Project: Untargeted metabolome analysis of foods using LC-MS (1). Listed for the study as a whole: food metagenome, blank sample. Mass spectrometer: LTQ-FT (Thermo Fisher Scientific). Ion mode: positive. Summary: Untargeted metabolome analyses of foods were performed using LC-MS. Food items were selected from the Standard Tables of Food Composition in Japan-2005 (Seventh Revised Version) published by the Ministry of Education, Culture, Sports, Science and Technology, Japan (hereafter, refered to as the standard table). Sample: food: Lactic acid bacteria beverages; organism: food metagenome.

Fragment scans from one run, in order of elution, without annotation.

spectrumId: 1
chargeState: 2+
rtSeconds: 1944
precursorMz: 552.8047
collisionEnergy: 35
ms2:
  244.118: 36
  440.322: 5
  444.832: 2
  462.772: 19
  463.531: 2
  471.863: 19
  472.965: 2
  534.695: 5
  540.763: 5
  544.027: 3
  645.534: 5
  647.419: 2
  649.144: 2
  665.410: 6
  681.439: 4
  699.579: 10
  843.463: 22
  861.539: 100
  862.534: 3

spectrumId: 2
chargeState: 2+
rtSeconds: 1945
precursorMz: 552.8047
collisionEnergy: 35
ms2:
  244.105: 41
  245.208: 4
  391.127: 3
  440.232: 8
  441.146: 2
  444.905: 5
  453.923: 2
  462.943: 31
  471.910: 33
  472.984: 3
  534.777: 3
  543.744: 6
  654.744: 4
  665.464: 10
  666.419: 4
  699.450: 14
  700.512: 3
  843.465: 28
  844.478: 9
  861.478: 100
  862.524: 42
  863.537: 3

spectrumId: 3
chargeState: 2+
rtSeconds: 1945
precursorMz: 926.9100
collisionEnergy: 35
ms2:
  291.940: 36
  453.784: 23
  554.680: 28
  635.693: 42
  700.349: 32
  722.877: 17
  781.424: 72
  868.425: 26
  871.613: 21
  879.880: 23
  905.413: 60
  906.774: 16
  908.764: 23
  993.646: 18
  1077.508: 16
  1108.421: 96
  1270.395: 46
  1399.484: 100
  1561.345: 49
  1790.153: 38
  1821.035: 46
  1837.692: 17

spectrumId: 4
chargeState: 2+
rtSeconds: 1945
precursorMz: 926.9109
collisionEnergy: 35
ms2:
  772.220: 5
  781.317: 14
  864.055: 19
  876.359: 25
  911.387: 22
  1006.188: 7
  1084.986: 27
  1548.109: 6
  1692.704: 16
  1734.438: 5
  1741.054: 6
  1741.974: 6
  1786.388: 21
  1789.065: 100
  1801.530: 9
  1805.115: 8
  1823.723: 8
  1829.813: 11
  1832.269: 68
  1838.068: 9
  1845.721: 61
  1853.760: 11

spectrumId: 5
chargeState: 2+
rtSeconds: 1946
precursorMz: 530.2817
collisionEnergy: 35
ms2:
  244.147: 39
  245.184: 5
  337.484: 4
  365.305: 4
  448.397: 13
  457.467: 5
  480.850: 6
  502.267: 15
  512.285: 6
  521.027: 7
  522.082: 4
  610.746: 4
  616.260: 4
  695.482: 6
  703.573: 4
  704.526: 6
  712.570: 3
  798.586: 13
  799.524: 10
  800.541: 4
  816.536: 100
  817.590: 41

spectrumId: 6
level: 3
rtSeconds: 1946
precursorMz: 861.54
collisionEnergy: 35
ms2:
  419.292: 3
  447.173: 3
  534.078: 3
  537.285: 4
  587.529: 2
  609.754: 2
  615.474: 64
  617.480: 6
  627.327: 6
  645.450: 79
  663.565: 7
  681.362: 10
  825.477: 16
  833.932: 4
  843.453: 100

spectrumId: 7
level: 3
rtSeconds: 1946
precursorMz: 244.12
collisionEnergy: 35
ms2:
  84.069: 3
  100.904: 4
  130.033: 6
  147.001: 100
  198.221: 12
  226.179: 18
  227.154: 97

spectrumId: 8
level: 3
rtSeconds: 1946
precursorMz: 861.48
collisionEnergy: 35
ms2:
  306.313: 4
  435.429: 4
  467.663: 4
  486.304: 7
  502.635: 4
  518.774: 2
  537.114: 11
  546.555: 2
  615.418: 48
  617.541: 4
  627.280: 6
  645.566: 100
  647.369: 2
  663.432: 4
  681.489: 4
  699.543: 8
  807.473: 3
  825.296: 7
  843.577: 99

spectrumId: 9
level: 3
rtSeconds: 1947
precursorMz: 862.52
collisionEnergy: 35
ms2:
  286.038: 4
  321.306: 3
  610.690: 4
  615.393: 17
  616.539: 10
  636.640: 5
  645.580: 36
  646.465: 72
  664.436: 4
  682.549: 7
  700.605: 4
  825.405: 7
  826.534: 18
  843.498: 21
  844.658: 100

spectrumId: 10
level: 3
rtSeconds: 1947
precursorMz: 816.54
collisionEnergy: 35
ms2:
  348.628: 3
  365.223: 3
  366.426: 4
  434.066: 5
  502.551: 3
  503.229: 2
  519.641: 6
  616.534: 2
  662.501: 3
  684.650: 3
  703.678: 16
  769.476: 2
  780.570: 2
  786.698: 3
  788.638: 13
  798.458: 100
  799.504: 49

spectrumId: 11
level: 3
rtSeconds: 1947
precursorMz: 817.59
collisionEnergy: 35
ms2:
  452.460: 17
  453.595: 10
  503.654: 7
  606.139: 11
  617.098: 7
  684.967: 9
  685.774: 4
  686.550: 15
  704.051: 7
  771.202: 22
  772.540: 7
  782.304: 28
  787.773: 3
  789.514: 14
  799.564: 100
  800.498: 54

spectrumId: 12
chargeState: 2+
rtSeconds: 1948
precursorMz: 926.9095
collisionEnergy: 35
ms2:
  781.303: 65
  789.877: 55
  804.665: 27
  823.533: 29
  828.274: 25
  865.723: 30
  868.458: 73
  905.498: 100
  907.354: 26
  908.680: 33
  1015.729: 30
  1073.484: 32
  1103.376: 27
  1108.552: 44
  1399.485: 63
  1737.169: 50
  1782.783: 41
  1826.249: 28
  1830.340: 81
  1837.672: 40
  1850.375: 65
  1852.068: 77
